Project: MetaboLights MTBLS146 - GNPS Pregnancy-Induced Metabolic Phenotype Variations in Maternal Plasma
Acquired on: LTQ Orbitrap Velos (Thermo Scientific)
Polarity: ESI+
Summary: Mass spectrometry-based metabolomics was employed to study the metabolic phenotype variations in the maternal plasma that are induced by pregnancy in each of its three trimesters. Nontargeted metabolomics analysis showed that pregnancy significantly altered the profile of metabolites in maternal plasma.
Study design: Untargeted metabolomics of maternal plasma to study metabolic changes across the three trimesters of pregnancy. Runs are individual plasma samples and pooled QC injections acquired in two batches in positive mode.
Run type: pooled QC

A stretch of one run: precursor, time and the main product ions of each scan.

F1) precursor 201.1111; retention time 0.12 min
over 50%: 129.041, 183.097
15 to 50%: 111.070, 169.036
4 to 15%: 101.070, 147.069, 173.060
up to 4%: 141.035, 145.136, 153.166, 155.049, 156.137, 157.141, 165.212, 184.044, 187.072

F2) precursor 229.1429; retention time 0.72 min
over 50%: 211.169
15 to 50%: 129.103, 147.095
4 to 15%: 111.144, 141.128, 193.121
up to 4%: 183.067, 185.111, 197.028, 201.008, 211.873

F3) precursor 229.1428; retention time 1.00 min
over 50%: 211.143
15 to 50%: 129.101, 147.061
4 to 15%: 83.115, 111.097, 193.139
up to 4%: 141.150, 183.088, 185.135, 196.969, 211.976

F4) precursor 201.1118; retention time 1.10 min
over 50%: 129.101, 183.115
15 to 50%: 111.092, 169.025
4 to 15%: 147.106, 173.025
up to 4%: 101.132, 153.124, 155.162, 157.070, 165.088, 171.048, 187.089

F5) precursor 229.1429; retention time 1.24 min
over 50%: 211.150
15 to 50%: 129.102, 147.059
4 to 15%: 111.125, 193.131
up to 4%: 71.089, 117.159, 183.119, 197.054, 201.081

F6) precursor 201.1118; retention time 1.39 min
over 50%: 129.084, 183.083
15 to 50%: 111.119, 169.021
4 to 15%: 147.097, 173.065
up to 4%: 101.141, 153.184, 154.988, 157.002, 159.166, 165.146, 187.014

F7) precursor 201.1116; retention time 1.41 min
over 50%: 129.100, 183.098
15 to 50%: 111.096
4 to 15%: 101.125, 147.075, 169.054
up to 4%: 153.167, 155.019, 157.092, 159.207, 165.114, 173.036

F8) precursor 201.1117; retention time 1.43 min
over 50%: 129.084, 183.091
15 to 50%: 111.071, 169.004
4 to 15%: 101.111, 147.067, 155.031
up to 4%: 153.137, 157.012, 158.011, 159.076, 165.193, 171.039, 173.133, 187.038

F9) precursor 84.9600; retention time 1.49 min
over 50%: 57.024, 67.078
4 to 15%: 71.097, 73.002

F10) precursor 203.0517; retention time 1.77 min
over 50%: 143.002
15 to 50%: 83.027
4 to 15%: 80.999, 113.100, 135.091, 157.048, 184.990
up to 4%: 84.098, 172.032, 173.015

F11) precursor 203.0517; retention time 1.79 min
over 50%: 143.083
15 to 50%: 185.002
4 to 15%: 81.074, 158.038
up to 4%: 83.102

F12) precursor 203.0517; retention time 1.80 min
over 50%: 143.139
15 to 50%: 185.089
4 to 15%: 81.060
up to 4%: 134.170, 173.021, 175.070

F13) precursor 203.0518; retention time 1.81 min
over 50%: 143.104
15 to 50%: 185.068
up to 4%: 76.932, 83.057, 158.137, 160.113, 173.047

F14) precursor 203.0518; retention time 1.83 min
over 50%: 143.047
4 to 15%: 165.065
up to 4%: 88.027

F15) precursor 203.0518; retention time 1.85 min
over 50%: 143.081, 185.062
15 to 50%: 129.110, 171.066
4 to 15%: 82.957, 147.164, 160.095, 185.904
up to 4%: 87.872, 117.137

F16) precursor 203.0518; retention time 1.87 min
over 50%: 143.055
15 to 50%: 87.984, 185.148
4 to 15%: 105.109, 117.112, 158.152, 175.097, 186.174, 194.145
up to 4%: 80.973, 83.101, 113.006, 116.070, 129.043, 160.937, 166.991

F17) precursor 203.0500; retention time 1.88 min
over 50%: 143.052
15 to 50%: 88.122, 160.079, 184.997, 186.126
4 to 15%: 105.122, 117.107, 121.151, 129.165
up to 4%: 116.039, 135.107, 174.979

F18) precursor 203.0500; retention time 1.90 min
over 50%: 143.093
15 to 50%: 105.138, 158.204, 185.034, 186.034
4 to 15%: 83.103, 113.133, 117.081, 160.004
up to 4%: 139.000, 146.107, 176.107, 188.059

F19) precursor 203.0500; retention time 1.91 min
over 50%: 88.084, 158.193, 172.089
15 to 50%: 115.150, 116.042, 133.078, 143.099, 185.152, 186.055
4 to 15%: 70.004, 105.080, 117.106, 160.080, 173.012
up to 4%: 112.994, 114.077, 128.169, 141.024, 147.085, 158.878, 174.074, 174.976

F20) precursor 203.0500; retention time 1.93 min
over 50%: 116.097, 172.104
15 to 50%: 115.105, 133.064
4 to 15%: 143.072, 185.150, 186.037
up to 4%: 83.106, 105.100, 113.107, 117.093, 118.083, 126.089, 132.087, 141.129, 175.088

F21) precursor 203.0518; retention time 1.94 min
over 50%: 116.072, 133.097, 158.138, 172.109
15 to 50%: 115.140, 126.097, 143.026, 185.156
4 to 15%: 113.100, 159.056, 160.035, 186.185
up to 4%: 114.147, 132.140, 140.097, 141.119, 146.040, 155.050, 155.909, 175.138

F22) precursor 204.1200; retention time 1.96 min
over 50%: 85.049, 145.078
4 to 15%: 144.151

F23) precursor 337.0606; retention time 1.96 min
over 50%: 203.093, 204.028, 217.102, 247.097, 279.122
15 to 50%: 175.059, 233.069
4 to 15%: 132.028, 138.099, 146.149, 221.078, 275.137, 291.113, 293.186
up to 4%: 160.122, 178.038, 189.093, 190.118, 205.083, 213.044, 218.090, 235.224, 248.110, 261.141, 277.177, 278.161, 280.167, 319.192

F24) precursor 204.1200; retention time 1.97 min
over 50%: 85.060, 145.042
4 to 15%: 60.047, 144.135

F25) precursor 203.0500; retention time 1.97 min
over 50%: 100.135, 116.139, 143.102, 158.084, 172.198, 185.109
15 to 50%: 186.108
4 to 15%: 70.035, 105.129, 113.155, 125.166, 159.806, 161.175
up to 4%: 83.073, 89.046, 144.060, 146.131, 148.050, 150.112, 156.897, 167.075, 172.862, 188.158

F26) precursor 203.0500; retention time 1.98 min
over 50%: 143.035, 158.140, 172.222, 185.089
15 to 50%: 115.104, 126.132, 186.116
4 to 15%: 113.093, 114.141, 116.987, 130.107, 155.111, 160.142, 173.975, 188.116
up to 4%: 87.060, 105.080, 126.964, 157.094, 159.129, 166.917

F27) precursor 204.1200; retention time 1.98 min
over 50%: 85.013, 145.028
15 to 50%: 60.076
4 to 15%: 144.117

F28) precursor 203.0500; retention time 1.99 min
over 50%: 116.137, 143.090, 172.069
15 to 50%: 88.109, 100.140, 113.154, 133.148, 158.161, 185.081
4 to 15%: 70.086, 83.051, 114.111, 147.933, 160.064, 161.102, 185.962
up to 4%: 105.077, 117.130, 136.129, 167.153, 175.162

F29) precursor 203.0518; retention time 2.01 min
over 50%: 143.082, 172.129, 185.134
15 to 50%: 88.070, 186.085
4 to 15%: 70.059, 105.088, 117.041, 130.109, 144.083, 159.111, 160.124, 171.185, 173.147, 175.038
up to 4%: 83.040, 132.161, 167.131

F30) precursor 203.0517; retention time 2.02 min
over 50%: 143.153
15 to 50%: 88.117, 116.144, 157.118, 158.165, 159.209, 160.112, 172.176, 185.145, 186.069
4 to 15%: 83.099, 113.152, 175.185
up to 4%: 132.051, 171.117
